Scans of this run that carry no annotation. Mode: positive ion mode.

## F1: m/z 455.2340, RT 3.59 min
peaks = [(453.283, 999), (453.247, 355), (452.272, 235), (385.290, 221), (446.202, 202), (181.047, 192), (367.228, 192), (376.155, 183), (411.239, 183), (83.052, 178), (133.089, 178), (221.138, 173), (283.028, 173), (235.115, 168)]

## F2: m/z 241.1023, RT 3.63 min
peaks = [(241.105, 999), (127.111, 126), (172.059, 123), (125.096, 112), (195.105, 105), (231.240, 105), (222.155, 97), (147.114, 87), (177.045, 87), (225.112, 87), (207.132, 83), (185.057, 79), (189.099, 79), (183.063, 65)]

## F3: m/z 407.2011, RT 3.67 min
peaks = [(407.203, 999), (251.123, 316), (252.130, 140), (405.214, 138), (125.093, 133), (249.109, 133), (204.082, 126), (95.050, 92), (152.053, 92), (209.045, 92), (307.154, 90), (317.100, 90), (110.065, 88), (405.221, 88)]

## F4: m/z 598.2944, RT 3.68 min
peaks = [(184.075, 999), (598.302, 899), (167.072, 243), (595.308, 239), (299.054, 212), (595.339, 201), (596.743, 193), (375.173, 181), (596.343, 162), (210.079, 154), (434.103, 154), (195.110, 150), (209.142, 150), (397.209, 150)]

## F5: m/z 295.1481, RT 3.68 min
peaks = [(295.149, 999), (249.106, 528), (285.163, 264), (286.142, 251), (255.063, 245), (277.228, 245), (218.095, 214), (293.195, 214), (99.044, 195), (133.061, 195), (165.086, 195), (167.072, 195), (117.076, 182), (131.088, 182)]

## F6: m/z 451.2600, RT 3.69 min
peaks = [(451.266, 999), (435.272, 354), (449.252, 185), (249.113, 153), (433.256, 150), (415.161, 131), (410.153, 128), (215.144, 121), (121.048, 118), (167.072, 115), (210.022, 109), (307.165, 109), (359.145, 109), (364.208, 109)]

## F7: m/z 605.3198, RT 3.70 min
peaks = [(605.328, 999), (305.156, 316), (321.168, 122), (451.217, 114), (474.237, 114), (209.082, 111), (345.150, 111), (449.139, 111), (137.063, 108), (379.146, 108), (473.243, 108), (287.142, 105), (363.198, 103), (384.087, 100)]

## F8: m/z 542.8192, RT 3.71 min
peaks = [(103.075, 999), (133.086, 703), (542.826, 511), (177.110, 482), (89.059, 320), (540.795, 279), (228.143, 273), (124.084, 226), (134.088, 221), (161.116, 221), (221.028, 221), (292.677, 221), (147.101, 215), (175.118, 209)]

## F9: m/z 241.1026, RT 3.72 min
peaks = [(241.105, 999), (192.112, 95), (155.108, 90), (221.067, 90), (99.043, 85), (225.150, 85), (164.079, 80), (224.136, 80), (163.150, 77), (104.061, 74), (113.100, 74), (167.108, 74), (199.139, 74), (233.042, 74)]

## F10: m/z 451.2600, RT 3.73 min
peaks = [(451.266, 999), (449.251, 513), (309.133, 261), (367.122, 245), (433.259, 229), (449.201, 213), (245.134, 209), (335.177, 197), (393.200, 197), (265.137, 194), (149.099, 178), (125.100, 158), (417.235, 158), (429.159, 158)]

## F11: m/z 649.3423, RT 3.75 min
peaks = [(649.351, 999), (517.266, 437), (335.187, 262), (350.187, 233), (647.306, 228), (423.226, 213), (434.672, 204), (345.120, 194), (424.124, 189), (337.112, 184), (246.082, 179), (296.139, 175), (267.071, 170), (388.129, 170)]

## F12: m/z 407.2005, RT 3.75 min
peaks = [(407.202, 999), (405.191, 419), (213.043, 197), (397.182, 197), (174.068, 181), (236.165, 181), (110.073, 171), (147.039, 171), (167.067, 171), (323.179, 171), (350.193, 171), (195.138, 160), (207.065, 160), (89.063, 155)]

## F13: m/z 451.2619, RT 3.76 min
peaks = [(451.266, 999), (449.249, 498), (245.135, 281), (433.244, 210), (111.083, 184), (368.160, 144), (432.235, 130), (144.106, 127), (213.111, 127), (255.120, 124), (263.128, 120), (414.247, 120), (133.102, 114), (281.165, 114)]

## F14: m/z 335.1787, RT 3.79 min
peaks = [(335.183, 999), (333.165, 141), (228.083, 136), (159.080, 127), (317.155, 124), (333.200, 110), (333.170, 107), (295.105, 104), (200.158, 101), (225.092, 98), (189.121, 95), (193.016, 95), (244.090, 95), (310.192, 92)]

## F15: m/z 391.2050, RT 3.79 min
peaks = [(391.209, 999), (389.194, 479), (216.059, 381), (366.142, 278), (137.059, 250), (167.070, 250), (236.984, 250), (323.180, 250), (281.079, 236), (376.229, 236), (89.059, 222), (235.096, 222), (195.105, 215), (277.087, 215)]

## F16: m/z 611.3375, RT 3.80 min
peaks = [(611.343, 999), (133.086, 278), (609.349, 159), (177.106, 154), (207.100, 116), (233.106, 106), (435.235, 96), (581.332, 96), (290.132, 93), (313.068, 93), (103.076, 91), (170.093, 91), (413.233, 91), (157.100, 88)]

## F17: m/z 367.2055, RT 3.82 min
peaks = [(367.208, 999), (365.238, 372), (227.029, 363), (307.190, 354), (173.116, 336), (306.206, 327), (115.077, 318), (159.118, 318), (222.993, 318), (275.127, 300), (278.148, 300), (319.115, 300), (365.700, 300), (249.056, 291)]

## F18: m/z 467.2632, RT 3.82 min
peaks = [(467.264, 999), (465.248, 577), (349.197, 258), (355.186, 211), (281.152, 197), (332.137, 197), (449.262, 192), (155.082, 183), (447.236, 183), (167.067, 174), (247.168, 174), (238.018, 169), (389.147, 169), (132.107, 164)]

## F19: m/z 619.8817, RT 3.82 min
peaks = [(103.074, 999), (617.347, 847), (339.040, 813), (363.180, 711), (335.176, 694), (191.122, 677), (351.218, 660), (618.039, 610), (253.114, 593), (389.190, 593), (489.226, 576), (538.328, 576), (602.288, 576), (175.105, 559)]

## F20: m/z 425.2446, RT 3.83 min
peaks = [(423.202, 999), (423.239, 921), (275.129, 407), (289.055, 407), (378.274, 407), (406.255, 397), (251.087, 388), (294.179, 359), (124.036, 349), (89.063, 339), (113.060, 339), (365.121, 339), (214.079, 330), (339.153, 330)]

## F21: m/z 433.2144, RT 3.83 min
peaks = [(133.087, 999), (431.215, 780), (104.077, 534), (333.169, 534), (229.077, 506), (295.194, 493), (360.097, 479), (102.066, 465), (105.071, 465), (161.109, 465), (353.155, 465), (355.242, 465), (131.088, 451), (250.091, 451)]

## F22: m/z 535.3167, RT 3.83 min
peaks = [(535.316, 999), (533.263, 437), (267.154, 311), (532.311, 303), (85.064, 289), (384.716, 289), (122.107, 266), (181.066, 266), (341.144, 266), (233.130, 252), (235.062, 252), (286.129, 252), (414.168, 252), (515.263, 252)]

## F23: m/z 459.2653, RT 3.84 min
peaks = [(416.266, 999), (441.265, 897), (459.269, 837), (278.075, 435), (239.098, 427), (249.150, 418), (457.236, 376), (154.125, 341), (273.027, 341), (172.125, 333), (204.065, 333), (399.239, 316), (178.064, 307), (381.239, 307)]

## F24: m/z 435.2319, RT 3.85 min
peaks = [(435.234, 999), (133.087, 393), (103.075, 268), (433.233, 189), (278.102, 177), (198.095, 157), (239.171, 157), (141.093, 153), (139.120, 150), (221.138, 145), (123.042, 142), (155.094, 142), (177.114, 142), (219.058, 142)]

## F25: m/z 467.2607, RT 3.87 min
peaks = [(467.266, 999), (251.162, 633), (465.272, 598), (209.117, 556), (251.129, 556), (465.243, 471), (239.082, 373), (265.140, 331), (407.212, 310), (267.157, 281), (235.793, 260), (89.061, 253), (275.015, 246), (95.087, 239)]

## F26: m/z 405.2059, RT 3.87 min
peaks = [(387.201, 999), (227.128, 669), (245.140, 515), (403.230, 515), (217.143, 430), (283.169, 407), (187.098, 400), (297.151, 353), (157.091, 338), (139.071, 292), (179.028, 284), (203.150, 284), (389.159, 284), (107.051, 269)]

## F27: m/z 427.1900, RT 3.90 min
peaks = [(427.194, 999), (425.219, 288), (99.045, 186), (189.119, 157), (137.068, 150), (187.081, 141), (100.044, 138), (227.098, 138), (159.121, 128), (185.119, 125), (197.074, 122), (396.164, 118), (272.225, 115), (285.139, 112)]

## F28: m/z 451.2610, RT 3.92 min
peaks = [(449.253, 999), (251.164, 355), (335.182, 248), (228.101, 238), (431.230, 233), (227.126, 228), (405.227, 208), (175.097, 198), (179.110, 198), (424.132, 193), (362.671, 188), (375.214, 188), (293.130, 183), (392.213, 183)]

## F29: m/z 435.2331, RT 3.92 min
peaks = [(435.229, 999), (433.224, 489), (123.039, 225), (207.088, 209), (234.147, 209), (275.160, 209), (397.218, 209), (419.261, 198), (220.120, 192), (333.176, 187), (167.088, 181), (279.182, 181), (317.182, 176), (329.170, 176)]

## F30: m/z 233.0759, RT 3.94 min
peaks = [(233.078, 999), (161.131, 283), (202.109, 237), (173.063, 204), (217.152, 204), (105.032, 184), (109.102, 184), (199.074, 184), (223.171, 177), (231.042, 177), (201.116, 171), (97.098, 151), (217.108, 145), (190.030, 92)]

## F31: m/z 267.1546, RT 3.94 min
peaks = [(267.154, 999), (245.127, 238), (99.082, 227), (251.165, 189), (105.028, 178), (192.092, 173), (245.105, 157), (263.082, 151), (110.975, 140), (204.041, 140), (207.056, 140), (182.109, 124), (209.087, 124), (179.048, 113)]

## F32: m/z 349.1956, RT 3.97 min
peaks = [(349.199, 999), (347.184, 254), (175.074, 221), (275.107, 179), (141.095, 170), (183.100, 170), (309.161, 165), (217.105, 155), (276.089, 155), (195.124, 146), (306.192, 146), (135.083, 141), (279.099, 141), (133.063, 137)]

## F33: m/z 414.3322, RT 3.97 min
peaks = [(414.337, 999), (382.150, 318), (170.085, 310), (365.243, 310), (167.108, 302), (114.094, 279), (257.138, 271), (272.106, 271), (278.088, 271), (207.068, 263), (205.086, 256), (142.093, 248), (189.079, 248), (209.115, 248)]

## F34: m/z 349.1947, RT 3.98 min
peaks = [(349.197, 999), (166.080, 154), (167.070, 150), (99.082, 139), (165.068, 139), (329.092, 139), (127.072, 128), (133.063, 128), (163.073, 124), (310.030, 121), (331.205, 121), (347.289, 121), (193.118, 117), (329.172, 113)]

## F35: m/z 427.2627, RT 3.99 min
peaks = [(427.264, 999), (425.255, 469), (121.101, 369), (283.146, 349), (425.750, 315), (259.086, 288), (417.657, 268), (393.231, 255), (297.165, 248), (105.073, 241), (139.110, 241), (351.226, 241), (377.234, 241), (93.065, 235)]

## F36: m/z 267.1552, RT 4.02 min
peaks = [(267.155, 999), (149.021, 272), (236.092, 272), (233.205, 264), (249.143, 264), (231.142, 257), (149.135, 250), (205.202, 250), (209.117, 250), (185.135, 242), (101.064, 228), (139.113, 228), (169.141, 228), (233.152, 228)]

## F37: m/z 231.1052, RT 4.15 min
peaks = [(231.108, 999), (199.035, 865), (199.071, 596), (141.059, 557), (107.085, 538), (222.107, 538), (226.809, 538), (100.022, 480), (155.061, 442), (183.067, 442), (209.052, 384), (207.997, 365), (183.119, 250), (217.014, 192)]

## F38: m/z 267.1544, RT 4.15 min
peaks = [(267.157, 999), (167.062, 168), (144.046, 152), (99.044, 148), (213.124, 148), (251.166, 148), (250.150, 140), (233.075, 136), (203.058, 132), (220.129, 120), (184.093, 116), (210.123, 116), (227.079, 116), (239.091, 108)]

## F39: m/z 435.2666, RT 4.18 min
peaks = [(435.267, 999), (417.260, 311), (433.248, 194), (399.658, 148), (238.110, 133), (293.135, 130), (375.170, 126), (251.122, 123), (231.104, 117), (153.057, 114), (399.140, 108), (147.115, 105), (173.087, 102), (191.070, 102)]

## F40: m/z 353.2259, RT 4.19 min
peaks = [(353.229, 999), (351.212, 321), (145.054, 174), (253.101, 156), (306.181, 152), (147.078, 148), (154.051, 148), (135.123, 143), (131.093, 139), (109.102, 135), (140.108, 135), (235.117, 135), (271.121, 135), (101.056, 130)]

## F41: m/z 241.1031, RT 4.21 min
peaks = [(241.104, 999), (109.066, 155), (233.069, 112), (231.103, 102), (181.084, 95), (205.121, 95), (112.113, 92), (207.137, 92), (206.123, 89), (223.168, 89), (159.110, 85), (164.079, 85), (123.068, 82), (197.148, 82)]

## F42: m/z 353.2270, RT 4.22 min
peaks = [(353.230, 999), (351.215, 614), (193.123, 261), (269.138, 248), (145.063, 235), (336.221, 229), (159.082, 215), (189.142, 215), (232.137, 215), (240.123, 209), (316.189, 209), (284.185, 202), (246.098, 196), (329.120, 196)]

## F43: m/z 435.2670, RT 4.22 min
peaks = [(435.268, 999), (433.250, 278), (433.218, 241), (291.198, 118), (293.147, 113), (277.141, 100), (250.119, 94), (247.120, 92), (377.229, 92), (418.236, 92), (309.112, 89), (197.070, 84), (250.157, 81), (81.068, 79)]

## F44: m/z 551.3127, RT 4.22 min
peaks = [(551.315, 999), (549.298, 414), (351.190, 218), (184.072, 201), (249.146, 196), (365.140, 183), (99.044, 175), (335.187, 175), (284.114, 166), (177.113, 161), (335.145, 161), (535.314, 161), (379.158, 157), (399.148, 157)]

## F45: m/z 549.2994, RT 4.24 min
peaks = [(184.070, 999), (183.103, 955), (249.144, 933), (335.180, 890), (547.281, 868), (223.095, 847), (528.164, 847), (135.081, 825), (143.175, 825), (181.047, 803), (207.111, 803), (223.073, 782), (299.176, 760), (337.201, 760)]

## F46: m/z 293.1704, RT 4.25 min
peaks = [(293.168, 999), (113.062, 400), (254.062, 243), (210.091, 235), (151.075, 221), (127.072, 200), (184.093, 193), (235.044, 193), (235.169, 193), (291.153, 185), (248.126, 178), (223.113, 171), (191.023, 164), (221.156, 164)]

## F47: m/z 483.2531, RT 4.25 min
peaks = [(481.281, 999), (123.042, 612), (481.239, 600), (337.168, 500), (189.055, 487), (137.060, 475), (266.082, 475), (323.147, 475), (307.050, 462), (292.088, 437), (463.304, 437), (167.108, 425), (394.226, 425), (233.018, 412)]

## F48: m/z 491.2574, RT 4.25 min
peaks = [(491.260, 999), (489.243, 608), (265.144, 339), (253.111, 298), (471.255, 292), (367.186, 269), (150.073, 245), (261.112, 228), (246.098, 222), (149.097, 210), (303.147, 210), (335.173, 210), (336.194, 210), (376.216, 210)]

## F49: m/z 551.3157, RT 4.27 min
peaks = [(551.312, 999), (549.306, 615), (184.071, 331), (549.213, 274), (335.181, 259), (409.262, 245), (549.267, 235), (377.217, 221), (379.206, 202), (337.105, 197), (290.205, 187), (349.192, 187), (209.113, 173), (419.213, 173)]

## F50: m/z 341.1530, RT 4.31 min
peaks = [(341.156, 999), (159.085, 109), (275.124, 104), (189.066, 101), (285.190, 95), (339.190, 95), (263.199, 92), (271.171, 92), (297.673, 89), (193.126, 83), (332.159, 83), (131.088, 81), (137.058, 81), (201.100, 78)]

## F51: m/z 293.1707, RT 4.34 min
peaks = [(293.174, 999), (183.119, 426), (276.208, 370), (197.062, 324), (235.129, 314), (167.018, 305), (121.097, 296), (273.195, 296), (165.086, 287), (196.091, 287), (230.160, 287), (123.043, 278), (135.086, 268), (139.073, 268)]

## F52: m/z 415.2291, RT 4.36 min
peaks = [(415.234, 999), (97.100, 538), (227.134, 506), (125.096, 320), (397.212, 282), (173.078, 269), (167.106, 256), (395.208, 237), (194.071, 230), (356.279, 224), (109.100, 211), (189.110, 205), (162.096, 199), (167.071, 199)]

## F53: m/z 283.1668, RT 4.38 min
peaks = [(107.050, 999), (249.112, 385), (264.163, 348), (189.123, 339), (265.100, 339), (109.104, 330), (198.087, 330), (265.178, 330), (171.117, 321), (97.104, 302), (151.149, 293), (193.151, 293), (221.096, 293), (264.117, 293)]

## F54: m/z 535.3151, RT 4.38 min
peaks = [(533.310, 999), (533.276, 818), (419.246, 663), (393.195, 508), (477.275, 422), (517.265, 396), (260.168, 362), (137.060, 336), (221.093, 336), (309.165, 327), (302.156, 301), (446.156, 301), (465.243, 301), (308.192, 293)]

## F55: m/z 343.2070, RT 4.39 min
peaks = [(343.209, 999), (95.085, 376), (119.052, 296), (171.117, 272), (236.138, 256), (127.077, 248), (167.106, 248), (324.129, 248), (251.204, 240), (262.108, 240), (183.025, 232), (328.146, 232), (193.132, 224), (135.076, 216)]

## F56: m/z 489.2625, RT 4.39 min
peaks = [(227.129, 999), (471.258, 847), (283.165, 721), (487.221, 696), (289.141, 658), (261.114, 582), (245.140, 519), (301.167, 506), (299.055, 493), (111.028, 456), (227.091, 456), (303.133, 456), (391.211, 430), (127.113, 417)]

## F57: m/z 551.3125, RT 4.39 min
peaks = [(551.319, 999), (549.300, 797), (549.344, 477), (407.210, 392), (336.156, 359), (291.211, 346), (349.197, 340), (245.130, 274), (435.230, 268), (234.086, 248), (290.213, 248), (249.144, 242), (264.133, 242), (548.322, 242)]

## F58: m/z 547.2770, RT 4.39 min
peaks = [(351.211, 999), (325.151, 937), (349.194, 876), (309.203, 856), (545.265, 856), (359.141, 815), (263.092, 754), (293.167, 754), (335.177, 754), (275.203, 734), (289.131, 714), (329.103, 714), (481.342, 714), (301.160, 693)]

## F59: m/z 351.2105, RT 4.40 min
peaks = [(351.215, 999), (328.110, 74), (219.055, 67), (349.198, 65), (333.129, 64), (173.069, 61), (139.108, 59), (189.129, 58), (293.178, 56), (109.027, 55), (161.096, 53), (98.107, 52), (333.198, 52), (93.074, 50)]

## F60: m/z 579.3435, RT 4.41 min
peaks = [(579.350, 999), (577.337, 590), (177.055, 337), (351.227, 285), (159.115, 279), (147.121, 266), (252.111, 266), (377.125, 260), (167.070, 253), (365.156, 246), (349.109, 240), (154.101, 234), (241.106, 234), (325.141, 227)]

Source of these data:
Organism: Homo sapiens
Mass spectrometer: maXis
Study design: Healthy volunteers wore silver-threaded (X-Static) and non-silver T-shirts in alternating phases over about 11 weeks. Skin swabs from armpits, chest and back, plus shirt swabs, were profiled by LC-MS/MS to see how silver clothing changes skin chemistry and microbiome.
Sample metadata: method: reverse phase C18, positive ESI, Maxis Impact II; time: Week 4; material: skin swab, lower back; clinical group: healthy
Dataset: Lululemon clothes study
Keywords: clothes, beauty
